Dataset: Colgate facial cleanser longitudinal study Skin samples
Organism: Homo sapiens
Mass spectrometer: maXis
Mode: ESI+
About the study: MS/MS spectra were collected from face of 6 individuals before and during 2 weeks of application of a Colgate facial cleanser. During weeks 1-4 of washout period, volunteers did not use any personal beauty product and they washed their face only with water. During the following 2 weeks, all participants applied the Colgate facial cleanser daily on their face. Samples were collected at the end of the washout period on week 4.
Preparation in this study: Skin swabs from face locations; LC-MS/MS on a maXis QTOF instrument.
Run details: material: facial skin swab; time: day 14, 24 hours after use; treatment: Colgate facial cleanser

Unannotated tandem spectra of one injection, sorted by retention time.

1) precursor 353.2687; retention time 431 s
    [117.073,0.19]
    [127.108,0.13]
    [139.153,0.21]
    [167.101,0.21]
    [209.077,0.15]
    [265.249,0.19]
    [319.187,0.15]
    [331.291,0.21]
    [332.313,0.16]
    [349.314,0.38]
    [351.212,0.28]
    [353.266,1.00]

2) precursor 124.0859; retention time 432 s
    [123.963,0.14]
    [124.035,0.26]
    [124.086,1.00]
    [124.568,0.04]

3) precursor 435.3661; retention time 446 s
    [89.061,0.24]
    [113.130,0.17]
    [117.094,0.25]
    [133.085,0.56]
    [177.108,0.17]
    [191.188,0.34]
    [197.223,0.27]
    [200.962,0.16]
    [239.151,0.77]
    [247.170,0.23]
    [274.179,0.14]
    [281.102,0.04]
    [285.279,0.41]
    [350.201,0.10]
    [373.306,0.19]
    [375.310,0.12]
    [389.246,0.11]
    [391.350,0.26]
    [410.290,0.09]
    [433.276,0.14]
    [435.361,1.00]

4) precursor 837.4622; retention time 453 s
    [133.085,0.02]
    [180.113,0.01]
    [219.079,0.01]
    [227.145,0.01]
    [243.126,0.01]
    [247.097,0.01]
    [277.054,0.01]
    [298.272,0.01]
    [331.175,0.01]
    [343.320,0.01]
    [397.353,0.01]
    [447.297,0.01]
    [541.398,0.02]
    [584.203,0.01]
    [705.382,0.02]
    [717.514,0.12]
    [718.514,0.05]
    [733.498,0.01]
    [735.524,0.03]
    [736.517,0.01]
    [737.529,0.03]
    [738.520,0.02]
    [757.568,0.03]
    [758.573,0.01]
    [779.545,0.03]
    [780.550,0.02]
    [807.999,0.01]
    [837.453,1.00]

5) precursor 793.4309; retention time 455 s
    [161.092,0.01]
    [177.086,0.01]
    [177.108,0.01]
    [215.180,0.01]
    [223.162,0.01]
    [239.158,0.01]
    [261.221,0.01]
    [283.108,0.01]
    [293.144,0.01]
    [299.288,0.01]
    [309.133,0.01]
    [329.159,0.01]
    [332.176,0.01]
    [451.319,0.01]
    [581.184,0.01]
    [673.482,0.08]
    [674.487,0.02]
    [675.487,0.02]
    [689.158,0.01]
    [691.498,0.01]
    [692.498,0.02]
    [693.497,0.01]
    [713.529,0.03]
    [713.587,0.01]
    [735.547,0.01]
    [774.552,0.01]
    [791.506,0.01]
    [793.431,1.00]

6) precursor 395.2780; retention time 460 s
    [102.057,0.12]
    [117.088,0.03]
    [157.075,0.07]
    [183.101,0.05]
    [187.036,0.08]
    [191.007,0.09]
    [202.174,0.06]
    [213.152,0.02]
    [251.163,0.05]
    [263.203,0.05]
    [267.257,0.06]
    [267.276,0.07]
    [278.221,0.04]
    [293.132,0.07]
    [299.196,0.05]
    [315.138,0.04]
    [337.172,0.07]
    [351.178,0.05]
    [358.339,0.07]
    [367.203,0.04]
    [372.202,0.07]
    [374.200,0.06]
    [378.358,0.04]
    [379.308,0.06]
    [393.241,0.06]
    [393.299,0.26]
    [393.347,0.02]
    [395.277,1.00]

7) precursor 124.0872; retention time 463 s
    [123.090,0.06]
    [123.963,0.13]
    [124.086,1.00]

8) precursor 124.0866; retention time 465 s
    [123.044,0.04]
    [123.093,0.02]
    [123.965,0.26]
    [124.033,0.04]
    [124.087,1.00]
    [124.159,0.02]

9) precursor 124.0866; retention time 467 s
    [123.087,0.03]
    [123.965,0.13]
    [124.087,1.00]
    [124.124,0.01]

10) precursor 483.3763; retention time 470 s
    [103.059,0.04]
    [109.065,0.03]
    [125.095,0.05]
    [151.078,0.03]
    [171.096,0.02]
    [181.077,0.06]
    [189.109,0.06]
    [201.133,0.03]
    [203.095,0.03]
    [206.130,0.04]
    [211.138,0.02]
    [217.191,0.03]
    [225.061,0.02]
    [227.125,0.05]
    [227.185,0.03]
    [239.232,0.02]
    [281.108,0.02]
    [299.199,0.03]
    [303.280,0.02]
    [339.285,0.04]
    [367.307,0.03]
    [373.220,0.04]
    [395.937,0.02]
    [466.384,0.03]
    [467.341,0.03]
    [481.245,0.02]
    [481.360,0.36]
    [483.375,1.00]

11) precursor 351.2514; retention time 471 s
    [109.103,0.07]
    [230.144,0.03]
    [235.169,0.02]
    [241.214,0.03]
    [249.245,0.05]
    [275.279,0.04]
    [293.135,0.04]
    [293.197,0.04]
    [349.286,0.09]
    [351.249,1.00]

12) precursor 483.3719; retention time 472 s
    [89.062,0.05]
    [97.097,0.03]
    [117.047,0.03]
    [133.087,0.04]
    [153.125,0.04]
    [160.129,0.05]
    [165.087,0.04]
    [175.108,0.05]
    [179.105,0.03]
    [183.175,0.05]
    [189.112,0.04]
    [207.089,0.03]
    [225.088,0.04]
    [227.125,0.03]
    [230.096,0.04]
    [240.236,0.04]
    [323.251,0.03]
    [342.195,0.03]
    [344.224,0.03]
    [365.342,0.03]
    [397.192,0.04]
    [404.358,0.04]
    [404.915,0.04]
    [450.258,0.04]
    [463.348,0.06]
    [481.286,0.04]
    [481.354,0.36]
    [483.377,1.00]
